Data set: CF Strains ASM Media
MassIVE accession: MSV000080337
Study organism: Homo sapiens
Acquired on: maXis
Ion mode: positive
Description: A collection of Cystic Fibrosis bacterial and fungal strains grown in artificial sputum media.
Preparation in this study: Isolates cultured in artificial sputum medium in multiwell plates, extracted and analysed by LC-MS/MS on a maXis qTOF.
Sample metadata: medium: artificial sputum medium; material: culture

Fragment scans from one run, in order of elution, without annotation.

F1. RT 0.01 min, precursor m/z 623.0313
291.9389/20
333.9550/17
415.9630/25
455.9916/18
457.9802/25
476.0000/24
477.9876/39
540.0046/76
558.0196/34
623.0314/100

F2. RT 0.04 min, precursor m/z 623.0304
309.9498/16
393.9733/17
394.9728/14
413.9708/27
455.9815/27
477.9914/19
540.0064/100
558.0147/16
621.2333/13
623.0302/78

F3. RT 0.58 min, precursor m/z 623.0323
247.9324/25
269.9311/26
393.9720/24
413.9770/23
455.9876/32
475.9893/25
477.9890/39
540.0062/100
558.0240/45
623.0354/94

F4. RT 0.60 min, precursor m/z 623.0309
245.9344/22
331.9550/16
393.9821/15
415.9753/22
455.9867/38
477.9898/35
540.0059/64
541.0012/37
558.0188/38
623.0321/100

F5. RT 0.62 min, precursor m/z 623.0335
130.8430/17
331.9539/22
371.9784/23
391.9761/20
455.9888/21
475.9967/26
477.9899/45
540.0062/81
558.0178/30
623.0354/100

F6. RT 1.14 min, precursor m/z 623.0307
353.9560/20
413.9743/30
415.9727/45
475.9962/43
477.9880/56
540.0070/99
541.0059/23
558.0162/25
602.0169/27
623.0311/100

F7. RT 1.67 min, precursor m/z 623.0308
124.0020/25
333.9554/27
393.9749/30
415.9612/25
455.9904/32
475.9917/61
477.9882/28
540.0040/100
558.0181/38
623.0323/97

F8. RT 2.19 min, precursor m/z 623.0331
289.9435/20
327.9644/18
351.9751/21
455.9917/27
476.9901/21
477.9856/31
540.0051/100
541.0084/21
558.0175/27
623.0291/76

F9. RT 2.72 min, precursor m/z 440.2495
81.0323/9
110.0709/9
136.0605/9
167.0854/9
199.1819/11
215.1468/12
233.0689/100
234.0727/10
328.9376/10
345.2024/9

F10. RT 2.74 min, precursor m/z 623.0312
138.0593/20
393.9733/27
454.2393/22
455.9907/25
476.0001/25
477.9880/27
479.0023/33
540.0071/88
558.0146/21
623.0350/100

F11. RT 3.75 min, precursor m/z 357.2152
50.9966/14
185.9730/15
215.0913/15
216.1209/17
261.0214/100
261.0713/19
262.0267/16
263.0145/19
274.0955/19
355.0650/35

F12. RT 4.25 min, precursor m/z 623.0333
204.9774/17
229.9271/18
351.9539/38
393.9733/31
477.9919/52
540.0081/62
558.0176/39
559.0250/22
606.6942/17
623.0314/100

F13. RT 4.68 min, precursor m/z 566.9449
137.0233/23
138.0286/14
271.9922/25
273.9855/13
293.9711/100
294.9732/16
295.9664/73
296.9715/20
297.9668/18
347.9530/12

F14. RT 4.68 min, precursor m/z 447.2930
134.9748/16
137.0247/35
149.0267/21
211.9948/15
272.0355/16
275.1228/14
346.9514/19
363.9680/26
381.1336/19
447.2909/100

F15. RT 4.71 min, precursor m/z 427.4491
94.9444/34
137.0246/72
224.1284/54
233.0360/39
271.9904/64
291.9675/60
327.9467/54
345.9597/100
347.9561/44
363.9660/38

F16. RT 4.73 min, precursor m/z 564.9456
137.0250/23
273.9847/27
293.9708/100
294.9750/19
295.9646/43
296.9771/13
323.1834/12
329.9439/12
363.9658/23
417.9650/12

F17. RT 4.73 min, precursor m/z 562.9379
101.0638/19
137.0239/24
271.9861/30
273.9851/21
293.9696/100
294.9710/18
295.9655/34
322.0552/21
481.9670/20
483.9731/26

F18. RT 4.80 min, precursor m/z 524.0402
226.0701/16
233.0708/34
273.0649/28
297.2356/16
329.0594/30
330.0597/18
361.0823/54
389.0779/100
390.0764/26
407.0879/39

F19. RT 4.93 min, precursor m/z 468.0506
156.8234/7
202.1104/9
211.0863/38
223.0874/100
223.1356/10
224.0894/23
225.0967/7
247.0479/52
251.0724/8
265.0961/7

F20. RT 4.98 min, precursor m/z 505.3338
142.9527/11
193.0187/12
207.0535/11
237.1082/11
279.0070/13
279.1531/14
281.0052/14
352.1839/11
370.1571/13
505.3321/100

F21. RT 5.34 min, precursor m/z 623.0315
268.2780/16
270.0031/16
413.9728/22
415.9730/17
455.9863/28
477.9916/21
540.0048/100
541.0034/28
558.0183/17
623.0302/71

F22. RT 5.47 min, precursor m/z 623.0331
218.0815/58
333.9554/22
354.0879/28
365.9773/19
415.9770/21
475.9890/28
477.9906/20
540.0019/100
558.0225/27
623.0277/74

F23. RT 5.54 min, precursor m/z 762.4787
162.0564/7
233.9925/6
242.1560/12
244.1700/44
260.1637/100
261.1668/7
262.1689/14
310.0646/6
409.1561/6
624.0599/6

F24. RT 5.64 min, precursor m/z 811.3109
409.1664/13
425.1368/100
426.1387/30
427.1376/15

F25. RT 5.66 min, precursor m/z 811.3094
409.1606/8
425.1368/100
426.1395/25
427.1386/11
428.1382/6

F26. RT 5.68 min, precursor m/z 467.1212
128.1399/11
162.0618/11
164.9875/16
193.0217/13
194.0116/14
225.0431/16
328.0296/13
375.0651/14
409.1616/100
410.1611/13

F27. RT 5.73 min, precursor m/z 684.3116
89.1099/13
164.9337/11
188.9557/11
239.2796/10
298.1457/23
313.0506/11
355.3769/12
409.1624/100
410.1629/30
411.0886/11

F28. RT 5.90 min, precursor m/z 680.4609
175.1306/41
260.1741/37
290.2646/29
409.1587/33
409.2447/28
421.0141/37
426.0377/36
433.0579/27
548.0568/40
680.4658/100

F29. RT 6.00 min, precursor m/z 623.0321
206.9602/21
288.9358/26
402.1189/26
409.1787/20
413.9754/24
455.9890/26
475.9943/25
477.9930/30
540.0153/69
623.0317/100

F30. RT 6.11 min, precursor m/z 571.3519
120.0823/11
160.0749/9
246.2235/8
286.1807/100
287.1843/23
304.0392/9
436.7189/9
437.1892/19
438.1981/17
516.1605/9
